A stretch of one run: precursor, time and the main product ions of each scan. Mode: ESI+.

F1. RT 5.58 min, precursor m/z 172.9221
158.0017 100
158.1124 4
159.0279 5
170.8133 11

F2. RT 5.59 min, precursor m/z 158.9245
158.0038 32
158.0375 1
158.0704 2
158.0958 100
158.1163 1
158.1564 20
158.9579 4
158.9834 2
159.0739 5
159.0817 5
159.0901 6
159.1026 17
159.1189 5
159.1565 3

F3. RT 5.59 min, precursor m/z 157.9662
157.0045 2
157.0792 5
157.0876 2
157.1033 10
157.1285 1
157.1775 1
158.0028 42
158.0968 100
158.1538 13
158.1806 1

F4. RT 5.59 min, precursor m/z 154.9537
153.0652 100

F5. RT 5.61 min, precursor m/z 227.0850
157.9679 12
175.1503 28
180.1730 13
184.9856 43
185.0097 10
185.1098 18
185.9855 11
186.9516 100
186.9615 72
186.9829 17
187.9605 10
187.9860 13
188.0537 23
188.9551 13
189.0094 12
189.9312 15
189.9650 12
189.9729 22
193.1618 18
208.1743 10
209.1755 10
211.1658 18

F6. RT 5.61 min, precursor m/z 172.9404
155.0959 5
158.0032 100
158.0918 4
159.0061 9
159.0157 5
159.0975 6

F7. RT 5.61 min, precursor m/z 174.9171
151.1150 6
155.0849 9
156.0645 5
158.0030 100
158.0927 14
158.1209 6
158.9485 5
158.9674 7
159.0960 6
159.1144 8
159.8499 5
161.0484 5

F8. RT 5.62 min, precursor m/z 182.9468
151.0721 65
151.0802 100
153.9641 29
155.9175 46
156.0791 30
157.1024 24
165.0880 60
165.1305 41
166.0660 34

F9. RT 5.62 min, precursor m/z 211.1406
155.9728 16
169.9766 100
170.9723 8
170.9826 10
172.9562 91
172.9757 88
173.9571 9

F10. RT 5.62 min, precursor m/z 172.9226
153.0808 5
155.0347 10
158.0023 100
159.0938 5

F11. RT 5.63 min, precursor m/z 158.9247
155.1256 88
156.0804 100
156.0892 84

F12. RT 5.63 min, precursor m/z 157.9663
155.0849 100

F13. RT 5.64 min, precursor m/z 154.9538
153.0685 100

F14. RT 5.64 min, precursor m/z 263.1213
150.0701 10
150.9820 9
151.9252 13
165.9036 15
169.9911 9
179.9267 31
180.9962 21
181.0958 10
184.0284 100
184.8848 11
185.0425 16
221.1109 11
223.0652 13
223.9100 75
223.9583 19
224.9019 13
224.9549 10
225.0523 21
225.9086 14
233.2134 13
249.0975 12

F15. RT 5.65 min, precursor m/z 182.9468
155.0882 63
159.1175 98
165.0551 100
167.1344 93
177.1126 72

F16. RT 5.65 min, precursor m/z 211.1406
155.9730 9
168.9935 4
169.9761 100
170.9792 6
171.9577 4
172.9548 83
172.9755 94
173.9620 6
173.9765 5

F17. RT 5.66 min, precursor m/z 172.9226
156.0798 4
158.0018 100
169.8526 7

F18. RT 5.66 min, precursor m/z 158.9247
157.0824 100

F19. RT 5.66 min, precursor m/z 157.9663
156.9878 1
157.0572 3
157.0762 3
157.0861 3
157.1036 4
157.1235 1
158.0025 46
158.0422 2
158.0657 3
158.0957 100
158.1519 44
158.1957 1

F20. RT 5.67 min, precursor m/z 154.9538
153.0852 100
154.9575 65

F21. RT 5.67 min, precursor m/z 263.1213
151.9168 13
151.9265 20
165.9017 29
173.9971 11
179.9173 28
181.9373 38
184.0232 35
184.0307 56
192.9486 27
221.1162 12
222.0307 30
223.1157 12
223.1264 16
223.8897 32
223.9065 100
225.0460 19
225.0676 20
225.0817 15
225.9931 13
226.2209 19
234.0198 12
235.1275 19

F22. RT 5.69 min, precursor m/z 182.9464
154.0930 64
155.0578 62
155.0930 56
162.0676 100
163.0664 56
167.0715 79
168.0184 62

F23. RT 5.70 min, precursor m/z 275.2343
195.9142 61
234.2045 100
256.2604 44

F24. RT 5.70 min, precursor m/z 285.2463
240.2319 100
241.2361 16

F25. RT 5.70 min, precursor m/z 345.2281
226.2166 100
227.2203 13
240.2313 12
241.2360 43
242.2427 7
258.8674 5

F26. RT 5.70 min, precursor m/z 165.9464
155.9721 100

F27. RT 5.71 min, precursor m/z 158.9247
158.0021 43
158.0954 100
158.1528 22
158.1878 2
158.9601 9
158.9965 4
159.0307 1
159.0668 1
159.0801 2
159.0944 16
159.1068 4
159.1170 5
159.1248 6
159.1482 2
159.1556 3

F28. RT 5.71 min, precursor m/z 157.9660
156.9901 2
157.0031 1
157.0225 1
157.0481 1
157.0674 4
157.0847 3
157.1047 4
157.1237 1
158.0028 36
158.0617 1
158.0699 2
158.0963 100
158.1540 44

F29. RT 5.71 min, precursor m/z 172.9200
153.0394 7
156.0492 4
158.0004 100
159.0056 10
159.1094 5
160.1081 5
162.7943 7

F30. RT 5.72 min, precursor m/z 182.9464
154.1260 100
155.1021 94
172.2168 100

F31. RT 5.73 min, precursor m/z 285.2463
159.9889 4
173.0121 4
240.2229 27
240.2338 100
241.2332 5
241.2484 5
245.0044 6
245.9209 8
247.9453 4
266.2552 4
270.1649 8

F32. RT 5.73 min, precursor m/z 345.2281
226.2160 32
240.2302 23
241.2359 100
242.2385 10
262.8619 10
266.0677 4
345.2322 6

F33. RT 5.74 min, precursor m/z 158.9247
157.9970 17
158.0036 33
158.0144 5
158.0455 1
158.0977 100
158.1527 81
158.1926 1
158.9578 6
158.9982 4
159.0473 2
159.0823 3
159.0940 10
159.1032 21
159.1165 6
159.1588 10

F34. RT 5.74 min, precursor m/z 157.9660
155.0551 100
155.1659 79

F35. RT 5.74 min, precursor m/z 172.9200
155.1014 5
158.0033 100
158.9653 6
159.1158 5
160.1414 6
164.1390 6
169.8433 10
170.8696 6

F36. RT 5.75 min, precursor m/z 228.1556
151.1485 12
175.1482 100
186.9548 35
186.9847 4
187.9551 6
189.9338 6
193.1578 57
194.1627 13
210.1852 13
211.1682 38

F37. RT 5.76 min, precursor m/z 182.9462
152.8650 100
165.0539 62
168.0018 69
180.1200 62

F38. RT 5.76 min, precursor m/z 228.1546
151.1448 5
175.1481 74
186.9547 52
186.9839 4
187.9592 4
188.0536 6
189.9359 9
189.9718 4
190.9947 7
191.1017 5
191.1229 100
193.1485 8
193.1594 45
194.1556 9
207.1275 15
207.1346 6
210.1895 8
211.1685 42
212.1760 5

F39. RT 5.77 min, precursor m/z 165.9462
155.9740 100

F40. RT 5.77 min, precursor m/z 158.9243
155.0220 44
157.0960 100

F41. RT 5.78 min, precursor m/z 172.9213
154.0891 9
155.0475 7
155.0667 7
156.0541 36
158.0025 100
158.9645 7

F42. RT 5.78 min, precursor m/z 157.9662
151.0609 100

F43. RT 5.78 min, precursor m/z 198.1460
155.9709 12
156.9634 5
158.0021 91
158.9607 100
159.0063 6
159.9634 6

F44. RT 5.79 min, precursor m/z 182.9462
153.0167 65
157.9688 68
159.9680 100
161.0658 70
168.0140 68
168.8335 70
168.9781 73

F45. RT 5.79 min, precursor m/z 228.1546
175.1455 41
175.1610 11
176.1492 12
177.0978 5
178.9861 9
186.9570 100
186.9792 8
186.9910 4
187.9620 9
187.9805 5
188.0278 5
188.0493 7
189.9370 16
189.9794 6
190.9859 11
191.1250 68
193.1515 8
193.1613 8
207.1369 17
210.1840 5
211.1697 12
211.1792 15

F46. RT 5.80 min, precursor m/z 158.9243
158.0033 10
158.0573 1
158.0951 33
158.1534 100
158.9605 3
159.0635 1
159.0778 1
159.1010 5
159.1186 2
159.1499 2
159.1601 5

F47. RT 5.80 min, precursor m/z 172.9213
155.0944 5
158.0013 100
158.0923 5
158.1086 5
159.0047 13
159.1017 9
168.8355 4

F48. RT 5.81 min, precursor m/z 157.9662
157.0878 1
158.0023 7
158.0965 17
158.1527 100

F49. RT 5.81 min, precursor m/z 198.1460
155.9753 11
158.0017 100
158.1542 19
158.9603 91
159.9630 6

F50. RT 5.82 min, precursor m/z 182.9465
151.0751 53
153.9966 62
155.0870 100
163.0673 68
163.1354 57
173.1159 53
176.1482 55

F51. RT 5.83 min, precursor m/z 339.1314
240.2313 100
301.0771 20

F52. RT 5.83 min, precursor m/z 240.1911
156.0038 26
156.0127 26
185.9852 22
200.0019 100
202.0148 28
202.1866 28

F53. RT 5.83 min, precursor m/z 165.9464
155.9750 100

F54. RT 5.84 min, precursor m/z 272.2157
189.9728 19
215.1430 100
216.1487 10
234.9065 4
234.9304 4
254.2495 40

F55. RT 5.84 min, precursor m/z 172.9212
155.0855 8
156.0977 11
157.1003 9
157.9985 100
158.0104 25
158.1043 11
159.1037 20
168.8619 11

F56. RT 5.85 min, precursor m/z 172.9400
155.1161 5
157.0789 5
157.1024 6
158.0030 100
158.0357 5
159.0981 6

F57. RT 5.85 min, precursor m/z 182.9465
165.1632 84
165.9828 100
167.0702 97

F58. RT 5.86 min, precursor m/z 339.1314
240.2320 100
301.0767 39

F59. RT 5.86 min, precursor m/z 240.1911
155.0032 35
156.0119 44
158.9493 13
159.9652 28
160.9452 15
183.1822 14
198.2191 28
199.0070 17
200.0036 100
200.2478 58
202.0018 16
202.0100 15
223.0979 17

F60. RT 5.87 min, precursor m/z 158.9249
158.0012 5
158.0098 1
158.0963 24
158.1267 1
158.1530 100
158.9605 1
159.0017 1
159.0829 1
159.0986 4
159.1171 4
159.1566 10

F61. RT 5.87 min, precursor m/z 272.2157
156.0710 22
181.1266 23
189.9700 100
190.9338 18
190.9442 37
191.9665 52
193.9352 21
201.0512 19
210.0737 24
215.1386 36
222.0439 19
222.9356 19
230.2482 18
231.0151 23
232.0231 34
234.2022 22
234.9081 22
235.0812 18
235.1689 31
248.1578 23
254.0961 19
254.2433 20

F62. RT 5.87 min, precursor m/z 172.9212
156.0458 5
158.0038 100
158.9570 12
159.1038 6
171.1137 7

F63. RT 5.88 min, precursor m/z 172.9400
157.1062 5
157.9939 17
158.0041 100
158.0246 6
158.9631 7
164.0889 5

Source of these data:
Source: Zostera marina
Run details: extract: leaf surface, C18 solid-phase adsorption, methanol elution; material: leaf; method: UPLC-QTOF DDA MS/MS, 1 uL injection
Project: Zostera 171106 CDWpeak 150-1200mz
